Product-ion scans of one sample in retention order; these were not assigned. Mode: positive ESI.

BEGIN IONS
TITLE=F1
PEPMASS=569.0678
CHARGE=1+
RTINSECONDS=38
403.0202 53
365.1058 71
357.0136 12
335.0331 17
312.9887 10
267.0454 85
226.9518 11
207.0242 9
177.0136 100
158.9643 20
147.0030 13
104.9924 6
90.9768 38
62.9822 4
END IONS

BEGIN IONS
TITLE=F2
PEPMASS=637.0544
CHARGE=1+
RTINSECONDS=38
471.0082 12
425.0026 6
403.0214 18
365.1060 100
357.0154 6
335.0331 31
312.9898 5
267.0456 43
266.9839 3
226.9521 5
177.0137 40
158.9643 3
147.0028 4
90.9767 6
END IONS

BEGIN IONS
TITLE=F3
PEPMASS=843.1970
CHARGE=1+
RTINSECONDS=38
365.1061 100
335.0331 32
267.0455 15
177.0138 8
158.9225 3
END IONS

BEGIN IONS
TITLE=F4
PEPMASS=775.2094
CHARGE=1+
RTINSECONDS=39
387.0877 11
365.1061 100
327.0670 6
267.0456 55
225.0349 5
207.0243 12
189.0136 3
177.0137 22
147.0031 7
END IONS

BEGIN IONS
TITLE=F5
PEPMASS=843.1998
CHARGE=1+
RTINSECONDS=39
381.0796 6
365.1061 100
335.0331 30
267.0457 14
177.0137 7
158.9222 11
END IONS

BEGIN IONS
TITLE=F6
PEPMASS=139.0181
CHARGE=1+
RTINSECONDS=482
111.0920 3
97.9915 8
56.9654 100
END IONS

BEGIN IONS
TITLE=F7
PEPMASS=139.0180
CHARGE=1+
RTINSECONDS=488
116.0020 3
97.9915 9
56.9654 100
END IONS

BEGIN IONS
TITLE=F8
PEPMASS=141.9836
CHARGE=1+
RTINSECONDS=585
141.9843 5
125.1158 8
118.9675 100
113.1073 22
100.9570 16
72.0813 5
71.0693 5
70.0656 5
59.9307 14
END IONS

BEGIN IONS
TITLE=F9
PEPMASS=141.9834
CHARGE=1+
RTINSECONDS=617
141.9838 10
136.1010 3
126.9010 3
121.9999 3
118.9676 100
117.9181 3
113.1076 8
101.0598 3
100.9891 4
100.9569 24
98.8611 4
70.0657 4
67.0634 3
59.9308 11
END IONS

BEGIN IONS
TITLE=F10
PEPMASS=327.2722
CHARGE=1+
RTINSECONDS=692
327.2719 42
118.0320 11
95.0856 3
95.0161 100
90.9768 3
77.0056 28
END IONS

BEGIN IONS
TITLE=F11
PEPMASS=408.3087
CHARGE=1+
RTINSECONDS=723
266.1734 26
250.1781 85
236.1625 9
221.1752 28
206.1528 11
192.1367 8
178.1202 12
164.1047 14
150.0890 11
136.0736 8
122.0581 5
108.0421 9
94.0266 27
81.0188 100
END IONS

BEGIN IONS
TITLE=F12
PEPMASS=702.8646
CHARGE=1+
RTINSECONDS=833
430.9168 3
362.9275 14
294.9396 4
226.9518 100
158.9644 55
90.9768 46
END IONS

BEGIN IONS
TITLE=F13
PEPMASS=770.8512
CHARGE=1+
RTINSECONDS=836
430.9147 8
362.9267 18
294.9402 4
226.9518 100
158.9644 43
90.9768 38
END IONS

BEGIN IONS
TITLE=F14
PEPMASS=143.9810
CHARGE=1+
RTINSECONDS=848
120.9651 3
91.0280 13
88.0233 28
82.0228 4
80.0162 8
79.0182 100
70.0130 44
61.0078 5
56.9654 15
END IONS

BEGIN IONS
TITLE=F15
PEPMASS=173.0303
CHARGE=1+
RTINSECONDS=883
150.0144 100
149.9800 3
149.9408 7
132.0038 41
131.9744 3
131.9300 5
122.0194 54
113.9639 12
104.0088 3
99.0034 10
72.9375 3
END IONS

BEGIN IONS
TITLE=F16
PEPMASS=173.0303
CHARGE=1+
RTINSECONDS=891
150.0144 100
149.9802 4
149.9409 7
148.9774 3
132.0038 42
131.9743 3
131.9300 5
122.0194 55
113.9638 13
99.0033 8
END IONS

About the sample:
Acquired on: Q Exactive
Sample: extract: methanol-water 1:1; method: reverse phase C18, positive ESI, Q Exactive; material: Cheese
Title: Burger ingredients common human diet
Tags: Food, Burger, Human diet, Buns, Pickles, Tomato
Accession: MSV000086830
